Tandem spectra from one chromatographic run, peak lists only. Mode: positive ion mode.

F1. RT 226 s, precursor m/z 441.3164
[269.1636,12];[267.1035,11];[229.1585,100];[225.0940,16];[206.1220,14];[187.1486,13];[185.1683,18];[173.1335,12];[157.1129,12];[147.0471,12];[120.0854,40];[110.0753,17];[86.1020,24];[70.0717,18]

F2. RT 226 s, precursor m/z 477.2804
[264.1453,6];[263.1429,28];[216.1464,4];[215.1431,29];[188.1516,13];[187.1485,100];[142.1275,4];[121.0892,4];[120.0858,42];[116.0756,34];[101.0759,5];[86.1021,6]

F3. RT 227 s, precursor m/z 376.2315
[303.1458,15];[279.1744,8];[264.1470,12];[263.1423,82];[229.1590,12];[219.1528,9];[217.1397,18];[172.1201,9];[166.0914,7];[149.0640,17];[137.0283,8];[120.0854,100];[86.1028,21];[70.0709,27]

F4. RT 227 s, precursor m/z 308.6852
[237.1372,19];[229.0589,40];[228.0523,88];[220.1112,18];[166.0903,27];[166.0669,29];[164.0751,100];[162.0589,57];[152.0751,19];[138.0959,59];[136.0808,77];[124.0817,28];[120.0856,45];[110.0762,90]

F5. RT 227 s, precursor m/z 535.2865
[533.2618,12];[273.1483,40];[264.1468,11];[263.1426,81];[253.1587,21];[246.1568,20];[245.1534,100];[243.1747,12];[225.1638,40];[132.0706,61];[130.0908,11];[120.0857,50];[116.0754,48];[86.1021,14]

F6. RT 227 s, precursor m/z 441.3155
[439.1915,24];[422.1618,55];[323.0958,25];[229.1584,100];[225.0961,27];[206.1210,28];[201.0598,25];[197.1337,28];[185.1680,28];[169.1370,40];[137.0638,41];[120.0856,56];[110.0762,23];[86.1018,25]

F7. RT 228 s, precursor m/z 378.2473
[279.1735,11];[263.1431,22];[219.1532,9];[217.1407,10];[185.1695,21];[172.1192,7];[166.0920,8];[149.0632,8];[121.0882,8];[120.0860,100];[110.0763,5];[86.1021,25];[72.0872,12];[70.0719,10]

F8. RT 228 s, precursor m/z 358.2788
[313.1074,4];[245.1896,20];[227.1795,6];[219.0697,3];[200.1887,3];[199.1857,37];[191.0741,4];[132.1069,4];[123.0492,4];[87.1063,6];[86.1022,100]

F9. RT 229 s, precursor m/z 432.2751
[378.1690,20];[279.1006,47];[273.1271,17];[260.1998,20];[251.1068,16];[249.1630,13];[215.1067,21];[187.1114,29];[159.0965,24];[147.1177,26];[136.0809,100];[130.0909,12];[129.1071,12];[86.1023,40]

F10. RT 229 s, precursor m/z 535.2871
[533.2621,10];[273.1483,38];[264.1457,13];[263.1429,78];[253.1591,26];[246.1552,12];[245.1534,100];[243.1738,13];[225.1635,40];[132.0704,62];[130.0909,17];[120.0854,55];[116.0758,50];[86.1021,25]

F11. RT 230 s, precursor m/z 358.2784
[245.1893,16];[227.1790,5];[204.0662,6];[200.1887,3];[199.1846,33];[147.1193,5];[132.1062,7];[130.0915,4];[130.0705,4];[123.0501,4];[120.0851,5];[87.1048,4];[86.1021,100]

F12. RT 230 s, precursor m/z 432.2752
[378.1676,25];[279.1002,58];[263.1448,20];[260.2020,26];[251.1057,30];[215.1056,32];[187.1117,44];[159.0971,34];[147.1179,28];[136.0809,100];[130.0914,27];[129.1063,22];[120.0852,22];[86.1016,77]

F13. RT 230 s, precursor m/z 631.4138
[482.2988,31];[401.2427,29];[383.2314,71];[365.2218,31];[340.2016,34];[314.2106,28];[288.1584,27];[270.1487,72];[231.1742,23];[213.1636,100];[187.1125,23];[185.1688,82];[171.0804,23];[86.1022,23]

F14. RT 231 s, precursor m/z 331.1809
[331.1762,100];[269.1927,4];[260.1584,12];[259.1545,97];[251.1837,3]

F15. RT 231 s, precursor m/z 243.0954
[243.0915,59];[217.0826,5];[216.0804,64];[200.0860,11];[199.0728,8];[198.0705,82];[173.0943,9];[172.0913,100];[170.0756,25];[157.0695,4];[145.0806,19];[130.0696,11];[118.0702,4];[103.0591,5]

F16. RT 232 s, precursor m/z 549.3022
[288.1668,6];[287.1638,33];[267.1743,7];[264.1459,7];[263.1430,42];[260.1720,13];[259.1686,78];[239.1793,13];[147.0888,8];[146.0856,100];[120.0858,21];[116.0756,28];[100.0811,13];[86.1021,6]

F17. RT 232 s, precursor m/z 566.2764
[375.1664,11];[331.1543,26];[272.1788,14];[235.1234,41];[234.1390,20];[233.1543,34];[212.1056,16];[187.1488,17];[187.0920,12];[159.0965,100];[132.1074,17];[130.0698,96];[110.0761,28];[86.1019,20]

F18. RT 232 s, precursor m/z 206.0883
[147.0680,6];[146.0649,100];[132.0494,12];[128.0544,37];[118.0696,3]

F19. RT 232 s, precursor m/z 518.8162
[263.1414,24];[260.2000,29];[239.1433,28];[233.1672,24];[231.1745,25];[212.1071,23];[211.1478,56];[183.1544,28];[159.0961,26];[147.1180,43];[140.0748,38];[120.0852,100];[116.0757,29];[86.1021,66]

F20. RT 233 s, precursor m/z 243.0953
[217.0839,6];[216.0811,68];[200.0855,13];[199.0731,9];[198.0704,91];[197.0859,3];[173.0939,9];[172.0915,100];[170.0755,28];[157.0693,5];[145.0804,20];[130.0694,13];[118.0693,5];[103.0594,6]

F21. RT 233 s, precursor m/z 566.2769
[331.1546,29];[235.1227,45];[234.1400,26];[233.1527,34];[215.1414,11];[212.1070,20];[160.0994,11];[159.0965,100];[136.0800,14];[132.1065,14];[131.0732,13];[130.0695,86];[110.0760,26];[86.1025,14]

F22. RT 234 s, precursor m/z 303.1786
[187.1486,9];[181.1094,11];[180.1057,100];[159.0898,7];[149.0986,7];[143.0900,6];[138.0952,14];[136.0779,7];[133.1043,9];[124.0808,40];[121.1068,6];[120.0858,13];[91.0581,6];[86.1021,7]

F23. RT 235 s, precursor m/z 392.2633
[377.2856,10];[279.1712,11];[199.1846,54];[188.0762,8];[180.1055,22];[170.0659,12];[159.0964,27];[151.1177,8];[144.0851,12];[135.0882,8];[130.0706,20];[124.0811,8];[120.0858,28];[86.1021,100]

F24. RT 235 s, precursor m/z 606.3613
[392.2203,7];[280.1408,17];[279.1374,100];[263.1445,4];[229.1598,10];[217.1397,5];[215.1435,35];[211.1482,4];[188.1522,4];[187.1484,48];[120.0864,7];[116.0766,4];[86.1025,9];[70.0715,8]

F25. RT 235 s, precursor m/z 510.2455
[434.1834,22];[376.1407,27];[358.2317,27];[357.2269,100];[331.2098,33];[318.1013,16];[273.1703,48];[260.0598,35];[215.1308,32];[188.0405,28];[157.9927,20];[143.0862,14];[120.0866,26];[86.1018,23]

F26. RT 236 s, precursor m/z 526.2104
[524.1877,12];[380.2110,15];[331.1892,21];[285.1378,32];[257.1426,39];[228.0916,11];[218.1056,100];[213.0914,11];[166.0914,10];[159.0946,10];[136.0797,20];[120.0863,39];[110.0760,39];[86.1021,30]

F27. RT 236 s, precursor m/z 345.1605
[345.1553,76];[327.0999,6];[309.0927,5];[299.1036,4];[287.1504,9];[283.1027,5];[281.0963,5];[274.1382,12];[273.1344,100];[215.0939,4];[159.1212,4];[147.1207,5];[86.1040,4];[84.0859,4]

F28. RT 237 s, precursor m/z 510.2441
[434.1840,23];[376.1425,34];[358.2310,26];[357.2278,100];[331.2120,37];[273.1710,57];[260.0607,45];[215.1350,27];[188.0397,20];[173.1335,20];[143.0857,36];[120.0857,43];[110.0770,25];[86.1018,31]

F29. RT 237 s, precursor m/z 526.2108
[380.2134,36];[313.1798,21];[285.1385,53];[257.1439,76];[218.1069,74];[199.1836,35];[197.1346,19];[180.1066,32];[159.0949,24];[155.0822,18];[136.0805,24];[120.0858,45];[110.0766,100];[86.1020,53]

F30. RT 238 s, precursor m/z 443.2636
[296.2075,6];[295.2049,34];[279.1810,4];[278.1781,21];[277.1941,8];[207.1253,16];[206.1216,100];[185.1699,3];[149.0642,5];[136.0811,6];[130.1276,25];[120.0856,4];[107.0544,18];[86.1027,6]

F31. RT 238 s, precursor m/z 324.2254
[193.1257,24];[175.1165,28];[151.1181,18];[151.0812,23];[149.1004,46];[147.1222,45];[133.1060,100];[132.1057,32];[131.0900,49];[119.0914,19];[109.0700,20];[105.0757,56];[91.0586,28];[86.1021,35]

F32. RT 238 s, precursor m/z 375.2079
[304.1846,15];[303.1809,100];[120.0859,5]

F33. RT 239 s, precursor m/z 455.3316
[309.1840,34];[292.1578,18];[291.1745,15];[230.1630,12];[229.1584,100];[207.1255,9];[206.1216,77];[199.1835,14];[144.1061,18];[143.1228,11];[126.0965,25];[107.0546,16];[86.1018,18];[70.0718,13]

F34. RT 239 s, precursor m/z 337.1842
[323.1646,3];[182.0853,19];[181.1014,5];[165.0783,7];[164.0749,100];[136.0804,33];[124.0803,21]

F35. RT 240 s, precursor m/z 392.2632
[377.2831,10];[279.1739,18];[233.1684,15];[199.1845,14];[166.0912,8];[159.0947,6];[149.0644,7];[147.0841,5];[130.0681,5];[121.1038,7];[121.0894,9];[120.0857,100];[110.0766,6];[86.1022,75]

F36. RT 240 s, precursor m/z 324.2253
[193.1250,23];[175.1158,25];[151.1151,20];[151.0798,19];[149.1008,34];[147.1213,30];[133.1062,100];[132.1051,20];[131.0905,43];[119.0908,20];[107.0532,20];[105.0748,49];[91.0590,23];[86.1028,54]

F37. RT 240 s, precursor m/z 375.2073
[317.1987,3];[304.1833,14];[303.1809,100];[135.1219,3];[120.0853,9];[110.0769,4]

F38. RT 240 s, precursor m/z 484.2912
[337.2349,10];[336.2310,46];[319.2132,15];[318.2206,50];[278.1971,4];[277.1944,21];[207.1246,14];[206.1215,100];[205.1378,4];[171.1535,8];[156.0814,6];[114.0958,5];[107.0550,8];[86.1016,6]

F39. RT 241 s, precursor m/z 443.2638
[268.1765,9];[267.1735,78];[251.1503,13];[250.1473,100];[206.1215,7];[179.0747,13];[138.0678,5];[137.0642,62];[72.0870,5]

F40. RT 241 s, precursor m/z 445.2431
[268.1772,13];[267.1741,68];[251.1512,17];[250.1477,100];[179.0747,14];[138.0677,7];[137.0644,72];[72.0870,7]

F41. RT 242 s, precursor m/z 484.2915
[482.2892,15];[438.2984,13];[337.2332,10];[336.2305,45];[319.2196,13];[318.2206,47];[277.1938,19];[207.1240,14];[206.1217,100];[171.1528,10];[156.0809,21];[110.0770,16];[107.0547,8];[86.1019,10]

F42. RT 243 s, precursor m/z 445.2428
[268.1771,12];[267.1739,65];[251.1507,18];[250.1473,100];[179.0746,14];[138.0677,8];[137.0644,77];[72.0872,8]

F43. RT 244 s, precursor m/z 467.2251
[465.2407,5];[453.1975,6];[452.1908,10];[258.1133,4];[244.1014,4];[159.0937,4];[157.0823,8];[156.0817,100];[136.0822,6];[120.0861,11];[110.0765,62];[95.0650,5];[86.1012,9];[84.0876,6]

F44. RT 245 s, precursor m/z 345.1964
[345.1919,87];[274.1744,9];[273.1710,100];[228.0509,5]

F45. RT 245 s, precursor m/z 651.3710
[482.2662,35];[452.2559,29];[405.2039,40];[387.1943,69];[377.2115,41];[369.1828,46];[359.2000,100];[341.1886,59];[339.1734,32];[311.1781,57];[282.1364,78];[264.1271,87];[229.1589,32];[116.0757,32]

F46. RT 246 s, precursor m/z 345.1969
[274.1740,11];[273.1711,100]

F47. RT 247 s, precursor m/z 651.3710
[500.2776,36];[405.2048,28];[395.2196,26];[387.1949,77];[377.2106,38];[369.1850,47];[359.2004,100];[341.1882,46];[339.1744,36];[311.1796,41];[282.1366,67];[264.1284,73];[229.1582,34];[116.0758,31]

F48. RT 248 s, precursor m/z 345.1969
[274.1738,12];[273.1707,100]

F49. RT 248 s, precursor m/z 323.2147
[167.0936,6];[166.0915,7];[164.0755,5];[150.0856,8];[149.0830,12];[148.0804,8];[135.0705,6];[132.0774,7];[131.0748,100];[109.1077,4];[105.0774,5];[103.0799,28];[85.0709,6];[59.0569,8]

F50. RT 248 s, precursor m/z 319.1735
[259.1473,5];[231.1534,5];[195.0889,5];[194.0853,71];[176.0752,15];[166.0905,62];[149.0854,15];[148.0803,100];[136.0796,5];[135.0721,9];[134.0645,20];[132.0849,4];[124.0803,7];[106.0700,7]

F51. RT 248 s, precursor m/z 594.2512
[480.2792,10];[478.2642,8];[463.2729,21];[462.2693,100];[460.2541,5];[338.2591,9];[337.2556,43];[335.2398,7];[319.2451,14];[227.1465,12];[209.1361,5];[208.0676,12];[199.1522,5];[126.0270,15]

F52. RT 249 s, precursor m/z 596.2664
[480.2791,8];[464.2702,7];[463.2722,30];[462.2693,100];[338.2586,14];[337.2555,47];[319.2445,15];[227.1831,5];[227.1466,14];[213.1677,6];[209.1364,6];[208.0677,12];[199.1516,6];[126.0266,17]

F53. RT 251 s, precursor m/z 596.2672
[480.2794,8];[464.2711,8];[463.2723,31];[462.2693,100];[338.2590,14];[337.2555,48];[319.2451,15];[227.1829,5];[227.1467,13];[213.1675,6];[209.1362,6];[208.0676,12];[199.1522,6];[126.0266,17]

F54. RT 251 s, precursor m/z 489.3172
[374.2426,3];[349.1403,7];[345.1454,6];[262.1650,9];[261.1638,51];[234.1718,20];[233.1685,100];[230.1597,6];[229.1582,38];[199.1851,5];[121.0891,4];[120.0853,55];[116.0752,27];[86.1023,29]

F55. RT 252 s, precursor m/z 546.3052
[319.1681,3];[291.1731,6];[240.0753,5];[239.0805,10];[238.0779,100];[198.0460,3];[180.0364,25];[178.0907,9];[166.0576,16];[152.0425,14];[126.0267,5];[108.0164,14]

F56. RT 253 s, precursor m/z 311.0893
[245.1071,11];[230.0833,4];[218.0263,7];[173.0628,8];[157.0842,5];[156.0812,100];[156.0159,41];[155.0733,8];[154.0653,11];[141.0572,4];[127.0547,3];[108.0494,38];[92.0549,22]

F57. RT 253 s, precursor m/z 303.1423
[285.1253,19];[258.1354,13];[257.1310,100];[243.1127,23];[230.1375,9];[229.1371,64];[229.1019,9];[215.1209,9];[215.0846,17];[212.1105,12];[180.1050,32];[148.0803,27];[146.0645,69];[124.0799,18]

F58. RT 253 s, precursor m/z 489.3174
[349.1427,15];[346.1517,9];[345.1485,24];[263.1423,24];[262.1658,10];[261.1637,55];[234.1731,18];[233.1681,100];[229.1579,31];[168.0700,14];[138.0959,11];[120.0856,67];[116.0749,34];[86.1019,40]

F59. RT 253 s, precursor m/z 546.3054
[319.1672,19];[292.1783,7];[291.1734,34];[239.0809,11];[238.0779,100];[229.1584,8];[180.0366,25];[179.0928,5];[178.0905,57];[166.0581,16];[152.0423,14];[116.0751,6];[108.0162,14];[86.1020,6]

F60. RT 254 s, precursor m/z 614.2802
[536.2393,19];[520.2703,26];[502.2621,29];[500.2141,8];[498.2889,11];[484.2501,20];[480.2777,21];[464.2682,8];[463.2713,27];[462.2686,100];[395.2592,16];[337.2547,28];[319.2456,8];[148.0073,18]

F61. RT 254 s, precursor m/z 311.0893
[245.1080,11];[230.0838,3];[218.0272,7];[173.0622,8];[157.0846,7];[156.0813,100];[156.0160,39];[155.0735,9];[154.0655,10];[141.0582,4];[127.0547,4];[108.0495,38];[92.0548,22]

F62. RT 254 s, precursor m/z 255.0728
[255.0690,100];[237.0585,11];[227.0737,21];[209.0666,4];[200.0818,6];[199.0792,35];[181.0685,10];[171.0866,3];[153.0739,8];[152.0645,4];[145.0340,2];[138.0326,3];[137.0273,21];[119.0526,4]

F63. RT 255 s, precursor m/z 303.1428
[257.1328,24];[243.1134,9];[229.1374,12];[180.1056,31];[159.0840,9];[148.0801,9];[147.1211,7];[147.0678,7];[146.0646,100];[136.0779,6];[133.0675,10];[124.0815,7];[119.0912,8];[107.0552,25]

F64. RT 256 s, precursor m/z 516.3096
[480.2809,24];[463.2735,21];[462.2697,69];[355.2666,23];[338.2594,21];[337.2560,69];[319.2448,24];[213.1677,14];[208.0674,23];[199.1522,13];[173.1371,13];[161.1372,24];[159.1217,27];[126.0265,100]

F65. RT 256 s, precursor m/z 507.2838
[507.2774,100];[435.2581,21];[383.2655,18];[382.2613,70];[381.2776,15];[222.1599,6];[221.1576,34];[203.1468,16];[185.1374,12];[175.1523,12];[144.1068,14];[137.0999,10];[126.0272,28];[85.0339,9]

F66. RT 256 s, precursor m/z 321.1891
[196.1003,32];[194.0846,48];[178.0902,31];[176.0769,12];[168.1063,64];[166.0904,47];[150.0956,100];[149.0867,13];[148.0800,75];[136.0802,84];[134.0649,19];[126.0965,30];[108.0855,75];[83.0909,10]

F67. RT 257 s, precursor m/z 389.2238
[318.2002,14];[317.1963,100];[109.1044,3]

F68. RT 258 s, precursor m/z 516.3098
[481.2840,10];[480.2796,24];[463.2731,21];[462.2690,59];[355.2653,23];[338.2595,14];[337.2551,58];[319.2459,21];[213.1684,10];[208.0677,22];[199.1514,13];[161.1374,22];[159.1210,24];[126.0268,100]

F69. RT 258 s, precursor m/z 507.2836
[435.2599,39];[383.2643,33];[382.2618,100];[381.2782,22];[221.1567,35];[203.1474,27];[185.1386,11];[175.1521,22];[159.0976,11];[137.1010,9];[126.0270,31];[120.0862,13];[119.0910,9];[85.0345,17]

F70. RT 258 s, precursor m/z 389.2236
[353.2490,4];[331.2100,12];[327.1224,4];[318.1981,19];[317.1963,100];[285.1109,4];[267.1047,4];[225.0948,4];[161.0631,7];[147.1213,6];[135.0872,4];[130.0695,5];[121.1070,6];[107.0914,5]

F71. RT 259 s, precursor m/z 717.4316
[490.2761,10];[489.2721,26];[461.2766,8];[360.2312,24];[340.1912,5];[277.1212,20];[249.1265,7];[230.1608,14];[229.1588,100];[214.1668,7];[213.1639,42];[185.1698,27];[132.1063,6];[120.0863,19]

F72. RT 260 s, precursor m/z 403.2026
[345.1950,8];[332.1794,14];[331.1764,100];[273.1706,8];[273.1396,4];[147.1223,3];[109.1050,3]

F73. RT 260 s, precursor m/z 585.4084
[442.2721,12];[383.2691,24];[341.2229,13];[297.1481,34];[285.2018,15];[284.2003,100];[263.1419,14];[213.1644,13];[203.1420,16];[185.1693,13];[171.1171,50];[143.1234,29];[120.0856,11];[86.1019,55]

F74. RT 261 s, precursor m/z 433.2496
[433.2439,89];[362.2255,21];[361.2220,100];[159.0948,6]

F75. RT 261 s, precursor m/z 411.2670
[409.2249,7];[357.2591,7];[265.1606,7];[237.0787,7];[235.1443,12];[178.0625,17];[177.0591,100];[149.0650,8];[147.0478,40];[145.0325,31];[131.0754,29];[123.0496,9];[119.0535,8];[103.0799,7]

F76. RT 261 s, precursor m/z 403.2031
[345.1903,12];[332.1796,16];[331.1754,100];[273.1702,10];[209.1069,4];[120.0868,3]

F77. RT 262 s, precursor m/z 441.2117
[265.1588,9];[178.0622,12];[177.0588,100];[149.0642,5];[146.0365,4];[145.0331,33];[117.0381,4]

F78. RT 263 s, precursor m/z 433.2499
[433.2438,100];[375.2333,3];[363.2236,3];[362.2255,17];[361.2223,94];[351.1871,5];[159.0955,5];[147.1213,3];[137.0638,3]

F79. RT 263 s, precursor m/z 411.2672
[351.1820,21];[250.1553,17];[249.1523,88];[221.1582,19];[177.0592,25];[163.0791,15];[149.0635,29];[147.0483,22];[145.0329,14];[137.0658,12];[131.0742,20];[123.0490,100];[122.0313,13];[85.0336,70]

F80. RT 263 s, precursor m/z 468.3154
[468.3091,73];[466.2940,5];[423.3063,8];[422.3028,17];[244.1719,5];[217.1383,6];[180.1070,10];[159.1211,5];[157.1372,8];[157.0846,7];[156.0809,100];[147.1186,5];[110.0766,60];[86.1019,8]

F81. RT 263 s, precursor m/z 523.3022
[264.1469,15];[263.1441,100];[233.1685,29];[229.1572,14];[180.1049,9];[166.0919,7];[147.1214,9];[136.0811,22];[133.1059,9];[121.0885,7];[120.0852,60];[116.0759,8];[86.1024,10];[70.0719,16]

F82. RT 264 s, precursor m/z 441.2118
[269.1943,3];[265.1573,8];[178.0623,12];[177.0588,100];[149.0642,5];[146.0368,4];[145.0328,38];[117.0386,6]

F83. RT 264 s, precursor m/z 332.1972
[237.1532,34];[219.1430,93];[209.1571,44];[201.1304,75];[191.1487,65];[173.1363,100];[159.1217,56];[149.1372,61];[135.0853,42];[131.0891,37];[107.0908,57];[95.0910,55];[93.0749,43];[81.0761,33]

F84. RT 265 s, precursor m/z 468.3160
[466.2935,12];[422.3060,11];[385.0351,5];[199.1849,8];[185.1344,8];[180.1075,16];[157.0839,6];[156.0810,100];[147.1223,7];[135.1237,7];[131.0885,6];[125.1002,7];[110.0765,61];[86.1012,11]

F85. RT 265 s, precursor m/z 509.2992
[509.2917,100];[385.2802,23];[384.2782,79];[383.2945,11];[348.1863,9];[330.1773,16];[297.2080,11];[259.1942,25];[241.1853,5];[195.1791,7];[177.1680,8];[144.1066,12];[126.0266,37];[85.0341,19]

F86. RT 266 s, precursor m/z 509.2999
[385.2819,22];[384.2777,100];[383.2935,15];[348.1853,10];[330.1772,11];[297.2107,13];[259.1950,30];[255.1757,9];[195.1788,8];[180.1065,9];[177.1685,10];[144.1066,14];[126.0276,45];[85.0348,22]

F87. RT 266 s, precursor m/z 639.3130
[538.2451,3];[536.2369,3];[514.2228,5];[472.2477,11];[471.2389,4];[470.2295,8];[347.1580,7];[346.1526,27];[345.1482,100]

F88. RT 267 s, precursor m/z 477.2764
[477.2697,100];[419.2667,2];[406.2504,17];[405.2494,75];[351.1869,2]

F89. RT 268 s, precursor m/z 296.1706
[286.1670,17];[285.1630,82];[283.1491,16];[271.1477,16];[270.1398,26];[269.1334,17];[225.1429,24];[211.1262,40];[164.0751,51];[136.0811,46];[125.0882,51];[124.0804,100];[110.0649,38];[96.0866,23]

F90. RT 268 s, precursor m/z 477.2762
[462.2737,6];[407.2499,5];[406.2519,26];[405.2479,100];[351.1873,7];[337.2563,6];[301.1573,5];[225.1628,5];[157.1046,4];[137.0656,5];[126.0267,7];[121.1061,4];[120.0862,5];[107.0921,4]

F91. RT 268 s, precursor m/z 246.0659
[246.0620,5];[230.0529,5];[229.0548,11];[228.0514,100];[213.0805,5];[212.0747,9];[204.0521,7];[200.0564,3];[194.0635,8];[184.0783,5];[182.0649,14];[167.0754,3];[166.0688,3];[154.0711,3]

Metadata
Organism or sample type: Mus musculus
Instrument: impact
Sample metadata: health: Chagas disease (infected); latitude and longitude as deposited: 32.84 N, 117.26 W; treatment: Trypanosoma cruzi infection (CL+Luc); time: day 7 post-infection; method: LC-MS C18 positive ESI, maXis Impact; extract: 50% methanol; material: feces; infection phase: post
